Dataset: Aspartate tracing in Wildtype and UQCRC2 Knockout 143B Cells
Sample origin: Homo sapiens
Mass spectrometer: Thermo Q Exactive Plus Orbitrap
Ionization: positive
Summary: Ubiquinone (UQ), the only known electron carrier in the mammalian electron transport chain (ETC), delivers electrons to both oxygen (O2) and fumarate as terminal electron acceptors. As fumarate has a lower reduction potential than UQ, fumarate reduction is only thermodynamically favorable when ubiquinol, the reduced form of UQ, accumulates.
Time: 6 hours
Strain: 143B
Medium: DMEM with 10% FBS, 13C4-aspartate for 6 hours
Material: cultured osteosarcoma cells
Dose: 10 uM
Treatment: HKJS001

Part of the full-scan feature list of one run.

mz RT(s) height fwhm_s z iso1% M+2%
88.076 151 7.5e6 22 - - -
74.097 153 6.6e6 18 - - -
133.076 162 2.7e5 16 - - -
298.096 165 1.3e6 25 1 12 5
88.076 167 7.0e6 13 - - -
202.180 172 4.3e6 23 1 12 -
74.097 173 6.7e6 25 - - -
171.113 173 1.4e6 9 - - -
171.149 179 7.8e6 20 - - -
123.055 179 3.0e6 15 - - -
144.982 179 2.8e6 6 1 5 42
79.022 182 2.8e6 18 1 2 6
123.055 183 3.1e6 36 - - -
74.097 188 6.5e6 18 - - -
167.093 189 8.2e5 18 1 9 -
171.149 191 7.7e6 19 - - -
215.154 197 4.8e6 6 1 14 -
144.982 197 3.6e6 6 1 4 46
243.185 197 1.0e6 6 1 19 -
157.079 197 4.5e5 9 - - -
229.170 197 4.2e5 6 - - -
133.076 197 3.4e5 6 - - -
148.043 202 2.6e5 22 - - -
171.149 204 7.9e6 12 - - -
88.076 204 7.2e6 16 - - -
74.097 214 6.2e6 22 - - -
88.076 216 7.4e6 12 - - -
88.076 220 6.6e6 12 - - -
119.086 220 4.0e5 236 - - -
170.081 224 1.5e7 17 1 9 1
152.070 224 3.5e6 17 1 8 -
232.154 224 3.4e6 28 1 12 1
134.060 224 1.0e6 16 1 8 -
114.091 224 6.2e5 25 - - -
155.154 226 4.0e6 10 1 10 -
130.159 226 2.2e6 78 - - -
279.093 226 8.5e5 10 1 21 -
150.112 229 3.3e5 23 - - -
171.149 230 8.0e6 20 - - -
271.074 232 9.4e5 19 1 11 5
183.185 236 6.6e5 6 - - -
88.076 239 7.2e6 6 - - -
144.982 245 6.7e6 6 1 4 45
157.079 245 9.2e5 6 - - -
185.111 245 4.9e5 7 - - -
103.956 245 3.8e5 6 - - -
74.097 246 6.1e6 13 - - -
123.055 246 2.4e6 38 - - -
268.104 246 7.9e5 20 1 12 -
222.116 248 4.3e5 22 - - -
171.149 255 8.0e6 17 - - -
88.076 255 7.3e6 17 - - -
114.092 255 6.8e5 13 - - -
119.086 255 3.7e5 9 - - -
146.980 264 9.1e5 9 - - -
157.079 264 5.2e5 9 - - -
136.062 265 4.2e5 26 - - -
123.055 269 2.3e6 17 - - -
88.076 271 7.1e6 9 - - -
90.055 271 8.0e5 19 - - -
220.132 274 2.9e5 32 - - -
221.115 275 3.7e5 26 - - -
220.118 278 9.0e7 30 1 10 1
202.107 278 4.9e6 30 1 10 -
90.055 278 9.3e5 10 - - -
246.114 278 2.9e5 29 - - -
242.099 280 6.7e6 27 1 10 -
184.097 280 2.2e6 29 1 10 -
218.139 280 1.3e6 22 1 12 -
114.091 280 7.3e5 12 - - -
118.065 280 5.7e5 9 - - -
220.129 281 5.5e5 30 - - -
258.073 282 6.4e5 26 1 11 9
220.109 282 5.3e5 32 - - -
114.066 284 1.0e7 17 1 5 -
171.149 284 7.9e6 12 - - -
123.055 284 2.4e6 7 - - -
149.060 284 4.7e5 7 - - -
74.097 285 6.9e6 32 - - -
100.112 285 1.7e6 221 - - -
118.086 285 1.4e6 36 - - -
91.055 287 5.1e5 16 - - -
166.079 288 2.7e5 13 - - -
120.081 291 5.1e7 14 1 0 -
166.086 291 4.1e7 14 1 9 -
121.084 291 4.7e6 14 1 4 -
103.054 291 4.0e6 14 1 9 -
171.113 291 2.4e6 138 - - -
118.065 291 2.1e6 16 1 12 6
149.060 291 8.1e5 13 1 9 -
131.049 291 5.8e5 16 1 10 -
107.049 291 3.8e5 16 - - -
276.195 291 3.2e5 340 - - -
88.076 293 7.3e6 9 - - -
74.097 294 6.4e6 16 - - -
86.060 294 3.5e5 25 - - -
120.077 294 2.7e5 13 - - -
104.107 295 7.6e5 14 1 7 -
157.079 295 3.8e5 7 - - -
185.111 295 3.4e5 6 - - -
88.076 298 8.0e6 6 - - -
123.055 298 2.7e6 30 - - -
114.091 298 6.9e5 6 - - -
74.097 300 6.6e6 7 - - -
88.076 301 8.1e6 15 - - -
171.149 301 8.0e6 15 - - -
104.071 301 5.0e5 150 - - -
88.076 309 7.7e6 15 - - -
86.097 309 2.8e6 6 - - -
74.097 311 6.8e6 16 - - -
112.051 311 7.1e5 16 - - -
118.086 313 1.4e6 12 - - -
445.164 313 4.1e5 148 - - -
86.097 314 1.1e7 4 - - -
171.149 314 7.7e6 13 - - -
133.105 319 2.0e6 7 - - -
194.084 319 3.7e5 80 - - -
212.095 320 3.1e7 225 1 7 4
86.097 322 1.9e7 22 - - -
132.097 323 3.1e5 30 - - -
87.100 326 7.9e5 13 - - -
215.154 327 1.8e6 12 1 14 -
104.071 327 6.1e5 45 - - -
243.185 327 5.1e5 6 - - -
98.984 329 1.6e6 61 - - -
114.091 329 6.3e5 52 - - -
204.123 330 1.8e7 16 1 10 1
88.076 330 7.7e6 10 - - -
171.149 332 7.7e6 12 - - -
123.055 332 2.6e6 23 - - -
119.086 332 4.3e5 14 - - -
162.076 333 5.0e5 16 - - -
100.112 335 1.6e6 25 - - -
157.079 335 2.8e5 14 - - -
150.058 336 9.3e5 4 - - -
86.097 338 2.5e7 7 1 5 -
119.086 338 3.8e5 32 - - -
219.097 339 1.9e6 16 1 10 -
133.032 339 1.2e6 6 - - -
241.079 339 5.2e5 16 - - -
132.102 340 3.5e7 35 1 7 -
184.060 340 3.8e5 17 - - -
86.097 342 2.6e7 10 1 6 -
239.106 343 1.2e6 16 1 10 -
118.086 346 3.4e7 16 1 6 -
102.055 348 3.9e5 9 - - -
150.058 349 1.9e7 16 1 0 5
133.032 349 7.5e6 16 1 6 5
104.053 349 2.4e6 10 1 6 -
151.062 349 1.1e6 16 - - -
102.055 352 4.1e5 7 - - -
171.149 353 7.8e6 39 - - -
74.097 353 7.3e6 7 - - -
146.060 353 6.2e5 19 - - -
144.081 353 3.3e5 19 1 10 -
159.092 353 3.0e5 19 - - -
188.070 355 9.7e6 19 1 12 1
205.097 355 4.5e6 17 1 12 -
215.154 355 1.5e6 4 - - -
185.111 355 3.2e5 6 - - -
157.079 355 3.1e5 7 - - -
130.159 356 2.6e6 205 1 9 -
113.107 356 1.3e6 286 - - -
74.097 358 7.5e6 12 - - -
130.050 358 7.9e5 36 1 7 -
114.091 358 6.8e5 15 - - -
88.076 359 8.0e6 16 - - -
189.087 359 9.9e5 17 1 7 -
84.045 359 2.9e5 41 - - -
172.060 359 2.8e5 16 - - -
74.097 368 7.1e6 6 - - -
123.055 369 2.8e6 39 - - -
114.091 369 7.3e5 7 - - -
139.050 374 1.5e6 17 1 7 -
104.071 375 6.6e5 26 - - -
72.081 377 5.4e5 10 - - -
203.139 377 3.6e5 16 1 9 -
113.107 378 2.5e6 20 - - -
132.102 378 7.2e5 7 - - -
119.086 381 3.9e5 16 - - -
187.108 381 3.3e5 22 - - -
171.149 383 7.8e6 26 - - -
72.081 385 7.3e6 6 - - -
129.102 387 1.1e6 16 1 8 -
104.071 387 7.6e5 15 - - -
132.102 387 6.6e5 15 - - -
113.107 390 4.7e6 23 1 6 -
72.081 391 1.2e7 4 1 5 -
123.055 391 2.7e6 23 - - -
271.143 391 6.3e5 125 - - -
119.086 391 4.1e5 12 - - -
118.086 393 2.0e7 16 1 0 -
119.090 393 1.2e6 17 1 7 -
114.091 393 6.7e5 9 - - -
72.081 394 1.3e7 15 1 5 -
130.086 394 3.4e5 25 - - -
224.128 396 4.3e5 23 1 19 -
90.092 400 1.1e6 23 - - -
70.066 401 1.7e6 6 - - -
123.055 406 2.6e6 6 - - -
136.076 407 2.0e6 6 - - -
116.071 410 3.9e7 16 1 6 1
113.107 410 1.7e6 16 - - -
119.081 410 8.3e5 12 - - -
70.066 412 3.0e6 13 1 6 4
88.076 413 7.7e6 6 - - -
165.054 413 4.1e6 7 - - -
171.149 414 7.8e6 17 - - -
114.091 414 6.8e5 26 - - -
137.079 414 5.2e5 7 - - -
226.045 414 4.2e5 22 1 16 -
74.097 416 8.5e6 20 - - -
88.076 416 8.1e6 7 - - -
170.092 416 1.5e6 22 1 8 -
95.049 416 6.7e5 9 1 6 -
162.112 417 2.8e6 6 - - -
123.055 417 2.6e6 10 - - -
250.051 417 2.0e6 52 - - -
149.023 417 1.4e6 345 - - -
182.081 419 1.5e7 19 1 10 -
136.076 419 6.8e6 19 1 9 -
165.054 419 5.3e6 13 1 10 1
234.077 419 2.8e6 184 1 8 5
123.044 419 2.8e6 19 1 8 -
119.049 419 1.8e6 19 1 10 -
147.044 419 1.5e6 17 1 9 -
91.055 419 1.5e6 20 1 8 -
215.154 419 8.7e5 6 - - -
118.065 419 7.1e5 10 1 8 -
119.086 419 4.4e5 35 - - -
121.065 422 2.7e5 17 - - -
171.149 425 7.9e6 10 - - -
128.071 425 5.8e5 12 - - -
123.055 426 2.9e6 12 - - -
122.081 426 1.8e6 19 1 5 11
104.071 426 7.3e5 13 1 5 -
162.112 428 1.6e7 9 1 8 1
146.117 428 2.4e6 9 1 8 -
118.086 428 1.6e6 15 - - -
95.061 428 3.9e5 83 - - -
127.015 428 3.7e5 78 - - -
74.097 429 8.5e6 33 - - -
113.107 429 1.6e6 28 - - -
160.133 429 4.7e5 15 - - -
88.076 430 8.6e6 12 - - -
114.091 430 6.7e5 10 - - -
100.112 432 1.8e6 145 - - -
198.089 433 4.8e5 16 1 6 -
144.102 433 2.9e5 19 - - -
171.149 436 7.8e6 13 - - -
175.108 436 4.1e5 17 1 11 -
88.076 439 8.4e6 13 - - -
118.086 439 1.4e6 10 - - -
123.055 441 2.8e6 15 - - -
173.092 442 6.0e5 20 1 7 -
166.053 444 7.9e5 16 1 5 4
215.154 445 1.8e6 6 1 15 -
155.154 445 1.8e6 7 1 10 -
243.185 445 4.4e5 6 1 21 -
185.111 445 3.6e5 6 - - -
183.185 445 3.4e5 7 - - -
104.071 446 5.7e5 12 - - -
118.086 448 1.4e6 28 - - -
123.055 449 2.9e6 12 - - -
144.982 451 1.7e6 177 - - -
157.079 451 6.3e5 7 - - -
104.071 452 5.9e5 10 - - -
247.057 455 3.1e5 13 - - -
74.097 457 8.0e6 6 - - -
123.040 458 9.4e5 77 - - -
88.076 460 7.7e6 6 - - -
113.107 462 1.5e6 16 - - -
205.068 462 6.6e5 15 1 8 -
156.991 462 2.8e5 115 - - -
82.014 462 2.8e5 70 - - -
104.071 464 5.2e5 19 - - -
88.076 465 8.6e6 10 - - -
171.149 465 7.9e6 25 - - -
74.097 471 7.8e6 7 - - -
171.149 471 7.7e6 30 - - -
123.055 471 3.3e6 22 - - -
106.086 471 6.7e5 17 - - -
349.117 471 3.0e5 14 - - -
74.061 473 1.4e6 6 - - -
132.077 476 7.0e5 4 - - -
491.179 476 2.9e5 13 1 33 -
280.092 477 4.3e6 16 1 8 -
296.066 477 1.4e6 16 - - -
157.079 477 5.7e5 6 - - -
251.123 477 4.5e5 16 - - -
336.087 478 4.7e6 16 1 9 2
362.083 478 2.1e6 19 1 11 -
361.087 478 5.9e5 17 - - -
526.196 478 3.2e5 11 2 39 -
515.212 480 2.4e6 11 1 17 5
258.099 480 2.2e6 16 - - -
98.984 480 1.8e6 11 - - -
258.087 480 6.6e5 11 - - -
537.195 480 4.2e5 13 1 22 -
102.055 481 6.1e6 6 - - -
259.107 481 1.4e6 16 - - -
469.197 481 8.1e5 14 1 21 -
397.646 481 6.0e5 9 - - -
262.102 481 5.9e5 14 2 26 -
258.110 483 4.4e8 16 1 9 1
120.066 483 2.3e7 10 1 5 -
104.107 483 1.6e7 14 1 6 -
125.000 483 1.4e6 13 - - -
269.094 483 1.2e6 14 2 32 -
86.097 483 5.3e5 16 - - -
270.094 483 3.0e5 7 - - -
440.060 483 2.8e5 23 - - -
318.077 483 2.8e5 10 - - -
74.061 484 7.2e6 16 1 4 -
184.073 484 4.0e6 16 1 6 -
399.136 484 4.7e5 16 1 23 -
405.208 484 4.2e5 16 - - -
164.029 484 3.9e5 19 - - -
246.087 484 3.0e5 9 - - -
240.099 484 2.6e5 14 - - -
102.055 486 6.9e6 16 1 5 -
156.077 486 3.1e6 7 - - -
258.124 486 2.6e6 16 - - -
98.984 486 1.7e6 10 - - -
284.106 486 1.2e6 16 - - -
258.153 486 7.0e5 9 - - -
258.064 486 6.4e5 10 - - -
258.140 486 5.2e5 16 - - -
283.110 486 2.7e5 16 - - -
258.136 487 3.2e5 16 - - -
215.154 488 5.2e5 6 - - -
170.057 490 9.3e6 7 - - -
110.071 490 2.2e6 9 1 9 -
74.097 491 6.2e6 9 - - -
90.055 491 3.8e6 10 1 4 -
133.080 491 3.0e6 14 1 11 -
72.081 491 8.9e5 9 - - -
86.060 491 7.9e5 11 - - -
83.061 491 5.4e5 9 - - -
114.066 491 5.2e5 14 - - -
132.077 493 6.3e7 14 1 0 1
348.070 493 7.5e5 13 1 12 -
309.129 493 7.1e5 13 1 13 -
686.097 493 3.2e5 17 1 34 -
542.068 493 2.8e5 13 - - -
84.045 494 1.1e7 4 1 10 -
664.115 494 3.9e6 14 1 24 6
332.561 494 7.5e5 14 2 20 -
133.074 494 7.5e5 14 - - -
248.035 494 5.2e5 12 - - -
171.061 494 4.4e5 13 1 19 -
129.066 496 2.4e6 14 1 5 -
98.984 496 1.5e6 21 - - -
230.095 496 3.7e5 13 - - -
343.164 496 3.6e5 14 - - -
84.045 497 3.5e7 6 1 3 -
90.055 497 2.9e6 7 - - -
74.097 500 7.0e6 4 - - -
118.086 500 1.1e6 9 - - -
84.045 501 5.0e7 6 1 6 -
171.149 501 7.8e6 9 - - -
169.058 501 3.4e6 16 1 5 -
147.070 501 1.5e6 10 - - -
130.044 501 1.2e6 17 - - -
315.114 501 9.6e5 11 1 17 -
130.043 501 5.6e5 10 - - -
147.068 501 5.4e5 9 - - -
112.039 501 3.5e5 16 - - -
349.064 501 3.2e5 11 - - -
130.061 501 3.1e5 14 - - -
147.064 501 3.1e5 13 - - -
130.039 501 3.0e5 13 - - -
171.076 503 1.2e6 9 1 12 -
151.048 503 8.5e5 16 - - -
152.031 503 5.3e5 16 - - -
185.032 503 4.5e5 14 - - -
147.097 503 3.3e5 16 - - -
147.089 503 2.9e5 13 - - -
147.057 503 2.8e5 19 - - -
74.097 504 7.8e6 7 - - -
85.029 504 5.0e5 17 - - -
358.164 504 4.4e5 19 - - -
79.042 504 4.3e5 17 - - -
147.076 506 2.5e8 17 1 6 1
130.050 506 2.4e8 17 1 6 1
84.045 506 5.7e7 6 1 0 -
101.071 506 5.9e6 17 1 5 -
148.073 506 2.1e6 17 1 6 -
126.022 506 1.8e6 6 - - -
131.047 506 9.1e5 17 - - -
80.050 506 4.5e5 20 - - -
365.105 506 3.4e5 11 - - -
84.045 509 4.4e7 10 1 0 -
130.064 509 3.4e5 16 - - -
131.055 510 3.4e5 19 - - -
132.056 510 3.4e5 17 - - -
293.145 510 3.3e5 13 - - -
88.076 511 7.6e6 13 - - -
156.077 511 5.6e6 33 - - -
110.071 511 2.3e6 29 - - -
